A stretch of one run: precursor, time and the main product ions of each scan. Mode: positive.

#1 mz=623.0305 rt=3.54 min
m/z,I
331.9537,0.320
351.9615,0.214
393.9707,0.550
413.9768,0.337
415.9731,0.268
455.9890,0.373
475.9956,0.383
477.9897,0.568
540.0068,1.000
558.0179,0.326

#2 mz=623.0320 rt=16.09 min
m/z,I
184.0739,0.930
289.9432,0.263
331.9541,0.339
393.9705,0.554
540.0079,1.000

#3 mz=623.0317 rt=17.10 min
m/z,I
184.0732,0.811
331.9551,0.289
393.9706,0.441
540.0054,1.000

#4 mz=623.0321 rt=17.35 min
m/z,I
184.0732,1.000
393.9713,0.441
455.9880,0.284
540.0056,0.932

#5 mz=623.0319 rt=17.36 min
m/z,I
184.0733,0.963
331.9545,0.333
393.9709,0.504
540.0051,1.000

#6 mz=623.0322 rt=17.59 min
m/z,I
184.0732,1.000
393.9685,0.515
455.9858,0.381
540.0064,0.942

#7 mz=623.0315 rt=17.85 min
m/z,I
184.0732,1.000
331.9541,0.370
393.9719,0.470
455.9860,0.340
540.0063,0.954

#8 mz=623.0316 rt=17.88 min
m/z,I
184.0734,1.000
393.9704,0.346
455.9891,0.316
540.0060,0.883

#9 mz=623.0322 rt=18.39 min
m/z,I
184.0737,1.000
393.9736,0.349
540.0066,0.980

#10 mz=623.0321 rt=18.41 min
m/z,I
184.0738,1.000
269.9379,0.246
331.9538,0.265
393.9710,0.682
455.9873,0.393
540.0080,0.953

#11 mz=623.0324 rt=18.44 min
m/z,I
184.0737,1.000
289.9445,0.261
331.9556,0.264
393.9703,0.525
455.9897,0.337
540.0045,0.856

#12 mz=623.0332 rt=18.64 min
m/z,I
184.0740,1.000
393.9726,0.299
455.9875,0.312
540.0062,0.830

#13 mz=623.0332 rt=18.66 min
m/z,I
184.0729,1.000
331.9538,0.342
393.9700,0.400
455.9872,0.277
540.0073,0.821

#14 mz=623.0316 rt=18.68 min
m/z,I
184.0739,1.000
393.9702,0.373
540.0065,0.826

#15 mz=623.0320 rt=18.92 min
m/z,I
184.0740,1.000
331.9527,0.186
393.9723,0.293
540.0062,0.666

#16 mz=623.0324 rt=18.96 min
m/z,I
184.0741,1.000
331.9543,0.309
393.9712,0.534
540.0061,0.878

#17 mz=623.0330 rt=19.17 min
m/z,I
184.0734,1.000
331.9538,0.223
393.9707,0.560
455.9907,0.361
540.0057,0.902

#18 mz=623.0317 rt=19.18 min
m/z,I
184.0739,1.000
331.9522,0.215
393.9722,0.342
540.0062,0.761

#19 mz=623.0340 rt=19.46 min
m/z,I
184.0737,1.000
393.9681,0.381
540.0063,0.798

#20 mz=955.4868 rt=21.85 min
m/z,I
184.0733,0.049
623.2053,0.365
641.2142,0.197
677.1921,0.202
955.4880,1.000

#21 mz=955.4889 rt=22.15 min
m/z,I
184.0741,0.050
581.1970,0.045
623.2065,0.422
641.2158,0.205
659.1814,0.096
677.1906,0.190
679.1915,0.144
955.4882,1.000

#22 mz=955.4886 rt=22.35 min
m/z,I
573.1671,0.032
591.1794,0.053
623.2054,0.361
641.2130,0.197
659.1814,0.117
677.1926,0.172
955.4871,1.000

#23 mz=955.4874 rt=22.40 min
m/z,I
184.0730,0.041
591.1805,0.059
623.2054,0.464
641.2151,0.238
659.1829,0.104
677.1913,0.200
679.1890,0.106
955.4885,1.000

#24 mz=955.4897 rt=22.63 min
m/z,I
591.1793,0.043
623.2046,0.341
641.2130,0.216
659.1799,0.104
677.1908,0.177
679.1895,0.100
955.4871,1.000

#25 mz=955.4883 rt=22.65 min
m/z,I
184.0729,0.040
581.1979,0.057
623.2057,0.450
641.2164,0.226
659.1810,0.116
677.1927,0.203
679.1902,0.120
955.4868,1.000

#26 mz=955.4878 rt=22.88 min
m/z,I
184.0748,0.046
623.2039,0.339
641.2148,0.189
659.1815,0.093
677.1927,0.169
955.4879,1.000

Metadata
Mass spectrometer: impact II
Study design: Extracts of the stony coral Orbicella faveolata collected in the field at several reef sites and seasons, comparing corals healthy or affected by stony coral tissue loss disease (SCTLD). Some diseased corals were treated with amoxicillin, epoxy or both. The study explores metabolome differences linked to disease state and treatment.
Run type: blank
Project: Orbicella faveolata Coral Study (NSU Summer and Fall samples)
